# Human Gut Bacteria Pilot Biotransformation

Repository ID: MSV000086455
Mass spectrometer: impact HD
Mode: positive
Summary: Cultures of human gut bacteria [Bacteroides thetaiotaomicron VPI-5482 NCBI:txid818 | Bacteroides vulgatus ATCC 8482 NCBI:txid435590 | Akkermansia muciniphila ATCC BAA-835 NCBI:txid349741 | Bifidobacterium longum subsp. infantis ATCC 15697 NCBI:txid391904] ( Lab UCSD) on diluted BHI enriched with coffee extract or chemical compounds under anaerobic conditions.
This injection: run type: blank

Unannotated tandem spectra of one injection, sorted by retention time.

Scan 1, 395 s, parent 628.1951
+++ [> 25 %]: 223.0389	284.9915	299.0451	355.0581	356.0583	359.0157. ++ [5–25 %]: 72.9938	167.0226	184.8583	224.0401	225.0193	226.0199	281.0360	285.9912	286.9914	297.0663	300.0456	301.0427	341.0045	357.0557	360.0192	361.0133	371.0904	372.0920	373.0698	429.0800. + [≤ 5 %]: 91.0094	149.0091	266.9810	282.0329	303.0046	358.0544	362.0132	374.0732	431.0775	445.1157.

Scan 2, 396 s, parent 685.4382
+++ [> 25 %]: 685.4380. ++ [5–25 %]: 184.8588	519.2579. + [≤ 5 %]: 182.8605	284.7995	506.6643	520.2554	683.4536.

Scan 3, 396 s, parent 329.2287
+++ [> 25 %]: 184.8591. ++ [5–25 %]: 80.8978	104.9491	185.8601	202.8724	310.3009	327.3721	329.2307.

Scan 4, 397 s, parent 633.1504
+++ [> 25 %]: 633.1517. ++ [5–25 %]: 357.0574. + [≤ 5 %]: 91.0106	149.0099	184.8594	223.0389	224.0389	225.0211	226.0201	227.0181	281.0324	283.0286	284.7958	284.9933	285.9943	286.9878	299.0461	300.0446	301.0439	302.0443	305.0017	329.2298	346.7780	355.0603	356.0609	358.0544	359.0163	359.0533	360.0176	361.0146	372.0948	373.0920	374.0886	376.0622	430.0815	431.0802.

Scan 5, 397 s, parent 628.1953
+++ [> 25 %]: 223.0386	284.9925	299.0452	355.0579	356.0584. ++ [5–25 %]: 167.0231	224.0404	225.0199	281.0312	285.9920	286.9895	297.0631	300.0448	301.0436	303.0046	357.0551	359.0153	360.0166	361.0173	371.0901	372.0882	373.0741	429.0826. + [≤ 5 %]: 72.9934	91.0092	149.0098	184.8591	226.0236	227.0154	266.9824	268.9590	284.7967	358.0554	374.0717	431.0816	445.1155.

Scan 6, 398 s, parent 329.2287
+++ [> 25 %]: 184.8603. ++ [5–25 %]: 185.8612. + [≤ 5 %]: 121.0253	285.1960	329.2287.

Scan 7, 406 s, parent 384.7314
+++ [> 25 %]: 184.8587. ++ [5–25 %]: 104.9475	107.9234	185.8593	186.8539. + [≤ 5 %]: 301.1530.

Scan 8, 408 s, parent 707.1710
+++ [> 25 %]: 707.1714. + [≤ 5 %]: 162.8757	167.0238	184.8599	223.0414	224.0409	225.0167	225.0415	227.0159	228.9612	283.0351	284.8034	284.9883	285.9868	286.9844	299.0480	300.0457	301.0400	337.0926	355.0590	356.0588	357.0551	358.0559	359.0175	360.0174	361.0175	362.0138	364.8082	373.0859	430.0834	431.0797	432.0747	446.1199	446.7046	551.3276	663.4587.

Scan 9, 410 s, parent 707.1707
+++ [> 25 %]: 707.1707. + [≤ 5 %]: 167.0237	184.8592	223.0376	224.0396	225.0204	225.0375	226.0217	284.9939	286.9916	297.0647	299.0448	300.0453	301.0432	355.0563	356.0574	357.0551	358.0580	359.0158	359.0562	360.0157	361.0132	362.0124	371.0907	372.0937	373.0892	375.0718	429.0785	431.0809.

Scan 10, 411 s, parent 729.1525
+++ [> 25 %]: 285.0195	467.0965	541.1159	685.4366	686.4407. ++ [5–25 %]: 184.8609	210.9933	286.0211	287.0191	359.0483	468.0977	469.0958	470.0960	542.1187	543.1167	687.4438	729.1566. + [≤ 5 %]: 104.9479	228.9621	284.7968	337.0876	346.7734	347.7746	361.0439	471.0955	544.1116	545.1149	615.1396	688.4314	726.4656.

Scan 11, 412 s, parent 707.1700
+++ [> 25 %]: 707.1703. + [≤ 5 %]: 72.9939	167.0233	223.0391	224.0390	225.0341	227.0163	284.9918	285.9933	286.9879	299.0452	300.0444	301.0430	355.0576	356.0585	357.0545	358.0562	359.0181	360.0148	361.0128	371.0885	372.0894	373.0898	429.0807	431.0786	447.1121.

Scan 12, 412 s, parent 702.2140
+++ [> 25 %]: 223.0387	284.9922	299.0448	355.0577	356.0581	359.0154	371.0897. ++ [5–25 %]: 72.9940	149.0089	167.0222	224.0397	225.0186	281.0315	285.9937	297.0655	298.0656	300.0461	301.0436	341.0015	357.0545	358.0562	360.0159	361.0141	372.0909	373.0742	429.0811	430.0830	445.1136. + [≤ 5 %]: 91.0092	226.0193	227.0176	239.0734	286.9895	303.0035	431.0768	446.1125.

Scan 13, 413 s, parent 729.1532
+++ [> 25 %]: 285.0189	467.0959	468.0965	469.0927	541.1165	542.1196	685.4360	686.4413. ++ [5–25 %]: 184.8594	210.9931	286.0200	287.0186	359.0452	470.0901	543.1187	544.1182	615.1356	616.1387	687.4412	729.1519. + [≤ 5 %]: 136.9626	211.9943	268.9850	284.7920	355.0624	360.0484	393.0713	433.0659	545.1129	587.5477	617.1422	688.4445.

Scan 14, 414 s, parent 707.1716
+++ [> 25 %]: 707.1711. + [≤ 5 %]: 167.0227	223.0394	224.0388	225.0331	284.9897	285.9904	286.9897	299.0442	300.0464	301.0441	355.0599	356.0572	357.0574	358.0555	359.0179	360.0138	361.0154	372.0898	373.0881	429.0805	431.0810	432.0824.

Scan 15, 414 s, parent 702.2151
+++ [> 25 %]: 223.0398	284.9912	299.0444	355.0573	356.0591	359.0162. ++ [5–25 %]: 72.9942	91.0090	149.0082	167.0229	224.0405	225.0203	281.0326	285.9928	297.0657	300.0456	301.0432	341.0043	357.0542	360.0172	361.0144	371.0914	372.0901	373.0781	429.0807	430.0815	431.0785	445.1127. + [≤ 5 %]: 226.0210	239.0730	282.0335	286.9915	298.0666	303.0039	358.0567	446.1102.

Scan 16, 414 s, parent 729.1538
+++ [> 25 %]: 285.0193	467.0962	468.0945	541.1198	542.1193	685.4389	686.4409. ++ [5–25 %]: 210.9933	284.7967	286.0213	346.7781	359.0457	469.0951	470.0948	543.1184	544.1193	687.4487	729.1556. + [≤ 5 %]: 136.9625	184.8587	287.0176	347.7768	360.0322	361.0465	545.1085	615.1401	616.1334	617.1409	688.4481	689.1641	727.4601.

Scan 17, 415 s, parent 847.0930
+++ [> 25 %]: 707.1750	708.1677	709.1746. ++ [5–25 %]: 184.8616	209.8119	284.7938	446.7069	467.0945	685.4368	686.4285	710.1682	711.1721	729.1551	844.5626. + [≤ 5 %]: 107.9210	348.8726	706.1143	706.5423.

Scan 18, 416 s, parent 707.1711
+++ [> 25 %]: 707.1711. + [≤ 5 %]: 72.9952	184.8582	223.0386	224.0399	225.0182	225.0388	226.0167	242.8267	284.7965	284.9915	286.9898	299.0482	300.0426	301.0420	355.0584	356.0557	357.0556	358.0569	359.0180	360.0137	361.0155	362.0170	371.0974	373.0888	431.0802	495.2590.

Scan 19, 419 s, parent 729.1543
+++ [> 25 %]: 685.4373	686.4396. ++ [5–25 %]: 184.8586	285.0189	467.0945	468.0953	541.1194	542.1166	687.4430. + [≤ 5 %]: 284.7971	469.0905	543.1129	588.5527	688.4391	729.1523.

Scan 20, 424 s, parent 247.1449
+++ [> 25 %]: 124.0464. ++ [5–25 %]: 104.9511	107.0153	125.0487	148.0515	165.0805	166.9741	184.8591. + [≤ 5 %]: 149.0593	185.8601.

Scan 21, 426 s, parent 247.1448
+++ [> 25 %]: 124.0467. ++ [5–25 %]: 107.0137	107.9262	125.0505	148.0500	165.0808	166.9757	184.8608. + [≤ 5 %]: 83.0106.

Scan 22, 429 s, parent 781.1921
+++ [> 25 %]: 781.1918. + [≤ 5 %]: 223.0397	224.0389	225.0216	284.9949	285.9909	286.9891	297.0627	299.0467	300.0438	301.0480	355.0557	356.0591	357.0516	358.0581	359.0126	360.0155	361.0117	371.0900	372.0882	373.0870	375.0674	430.0828	431.0811.

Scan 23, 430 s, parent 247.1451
+++ [> 25 %]: 124.0463. ++ [5–25 %]: 107.0167	125.0472	148.0535	165.0840	166.9751	184.8605	185.8598. + [≤ 5 %]: 82.8947	83.0130	107.9259.

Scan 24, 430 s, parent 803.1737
+++ [> 25 %]: 359.0456	467.0970	468.0982	541.1186	542.1186	543.1140. ++ [5–25 %]: 285.0218	360.0464	361.0441	469.0934	544.1138	615.1438	801.5762. + [≤ 5 %]: 136.9597	184.8599	210.9913	286.0193	287.0217	346.7746	433.0716	470.0988	545.1181	616.1464	617.1451	803.1675.

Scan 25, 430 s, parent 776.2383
+++ [> 25 %]: 223.0384	299.0460	355.0577	356.0568	359.0162	371.0912. ++ [5–25 %]: 72.9942	149.0097	167.0231	224.0396	225.0202	281.0313	284.9914	297.0665	298.0678	300.0481	301.0425	357.0552	360.0153	361.0163	372.0924	373.0832	415.0250	429.0813	430.0789	445.1125. + [≤ 5 %]: 239.0712	266.9787	285.9933	303.0035	340.9993	358.0533	374.0934	431.0785	446.1140	503.1024.

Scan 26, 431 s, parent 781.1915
+++ [> 25 %]: 781.1917. + [≤ 5 %]: 167.0233	184.8600	223.0379	224.0368	225.0320	284.9916	285.9912	286.9868	299.0456	300.0492	301.0426	303.0023	355.0600	356.0605	357.0558	358.0579	359.0195	360.0132	361.0142	362.0153	371.0908	373.0893	375.0842	429.0820	431.0822	445.1152.

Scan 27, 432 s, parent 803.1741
+++ [> 25 %]: 359.0450	467.0963	468.0983	541.1178	542.1199	543.1177. ++ [5–25 %]: 285.0202	360.0449	361.0434	469.0955	470.0983	544.1130	615.1424	801.5760	803.1645. + [≤ 5 %]: 136.9632	184.8565	210.9942	286.0229	287.0142	346.7751	433.0679	616.1407	617.1404.

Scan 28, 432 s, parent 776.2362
+++ [> 25 %]: 223.0387	299.0449	355.0582	356.0584	359.0158	371.0889. ++ [5–25 %]: 72.9934	167.0231	224.0385	225.0219	284.9904	285.9919	297.0653	298.0685	300.0462	301.0442	357.0545	360.0161	361.0139	372.0898	373.0811	415.0279	429.0811	430.0814	431.0789	445.1139. + [≤ 5 %]: 91.0112	239.0751	266.9789	281.0350	286.9941	341.0092	358.0550	366.8047	446.1142	447.1089.

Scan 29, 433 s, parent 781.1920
+++ [> 25 %]: 781.1918. + [≤ 5 %]: 167.0225	184.8622	223.0394	224.0388	225.0331	284.9917	285.9948	299.0461	300.0465	301.0428	355.0592	356.0587	357.0571	358.0568	359.0162	360.0177	361.0155	371.0892	372.0931	373.0896	429.0815	430.0801	431.0781.

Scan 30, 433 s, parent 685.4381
+++ [> 25 %]: 685.4378. + [≤ 5 %]: 123.0002	184.8590	519.2611	520.2614	683.4331.

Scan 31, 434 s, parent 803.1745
+++ [> 25 %]: 359.0451	467.0958	468.0973	541.1184	542.1185	543.1169. ++ [5–25 %]: 285.0213	360.0466	361.0434	469.0956	470.0931	544.1169	615.1386. + [≤ 5 %]: 136.9626	210.9936	286.0227	433.0665	545.1132	616.1403	617.1374	801.5763	803.1757.

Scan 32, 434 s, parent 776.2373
+++ [> 25 %]: 223.0397	299.0458	355.0574	356.0588	359.0157	371.0897. ++ [5–25 %]: 149.0092	167.0230	224.0396	225.0184	281.0325	284.9917	297.0658	300.0450	301.0429	357.0560	360.0165	361.0133	372.0912	373.0796	415.0284	429.0806	430.0849	431.0809	445.1151. + [≤ 5 %]: 72.9938	91.0099	239.0730	285.9899	286.9904	298.0645	341.0026	358.0573	374.0738	446.1114	503.1041.

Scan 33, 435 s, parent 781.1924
+++ [> 25 %]: 781.1926. + [≤ 5 %]: 72.9945	167.0230	223.0402	224.0399	225.0233	284.9898	285.9926	286.9921	299.0472	300.0476	301.0449	355.0575	356.0591	357.0560	358.0540	359.0178	360.0185	361.0143	362.0164	371.0902	372.0928	373.0851	429.0781	430.0832	431.0796.

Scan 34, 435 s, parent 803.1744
+++ [> 25 %]: 359.0453	467.0959	468.0979	541.1182	542.1187	543.1168. ++ [5–25 %]: 285.0210	360.0455	361.0414	469.0950	470.1005	544.1162	615.1396. + [≤ 5 %]: 136.9615	210.9942	286.0210	287.0192	433.0648	545.1150	616.1433	617.1368	803.1740.

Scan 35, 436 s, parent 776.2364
+++ [> 25 %]: 223.0394	299.0450	355.0588	356.0577	359.0157	371.0907	429.0818. ++ [5–25 %]: 149.0113	167.0235	224.0405	225.0203	281.0321	284.9917	285.9908	297.0664	300.0464	301.0436	357.0568	358.0577	360.0187	361.0164	372.0903	373.0797	415.0286	430.0807	431.0775	445.1147	446.1125. + [≤ 5 %]: 91.0112	147.0312	239.0698	286.9896	298.0642	303.0040	341.0026	416.0298.

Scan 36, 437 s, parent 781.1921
+++ [> 25 %]: 781.1917. + [≤ 5 %]: 72.9943	167.0272	184.8585	223.0399	225.0219	225.0378	266.8702	281.0305	284.9927	285.9894	286.9874	297.0611	299.0437	300.0441	301.0458	355.0554	356.0600	357.0566	358.0616	359.0168	360.0140	361.0160	371.0936	373.0822	429.0815	430.0864	431.0804	432.0772.

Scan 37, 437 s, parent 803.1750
+++ [> 25 %]: 285.0195	359.0447	467.0955	468.0966	541.1180	542.1190	543.1171. ++ [5–25 %]: 360.0468	361.0444	433.0684	469.0925	544.1154	615.1435	616.1428	801.5732. + [≤ 5 %]: 184.8574	210.9901	286.0204	346.7726	393.0801	470.0964	471.0925	519.2603	545.1149.

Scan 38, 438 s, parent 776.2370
+++ [> 25 %]: 223.0395	299.0454	355.0579	359.0167	371.0902. ++ [5–25 %]: 167.0255	224.0391	225.0202	239.0732	281.0346	284.9903	285.9947	297.0645	298.0685	300.0456	301.0428	356.0562	357.0556	360.0156	361.0152	372.0931	373.0775	429.0794	430.0791	431.0771. + [≤ 5 %]: 149.0108	184.8573	226.0193	286.9884	302.0493	415.0291	432.0778	445.1146	446.1125	447.1100	773.5917.

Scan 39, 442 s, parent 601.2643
+++ [> 25 %]: 519.2571	520.2590. ++ [5–25 %]: 184.8598	521.2656. + [≤ 5 %]: 104.9472	186.9656	284.7947	337.1068	346.7737	599.5068	599.5494.

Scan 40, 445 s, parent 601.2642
+++ [> 25 %]: 519.2571	520.2617. ++ [5–25 %]: 184.8590	599.5070. + [≤ 5 %]: 104.9473	107.9222	268.9792	302.8069	521.2616.
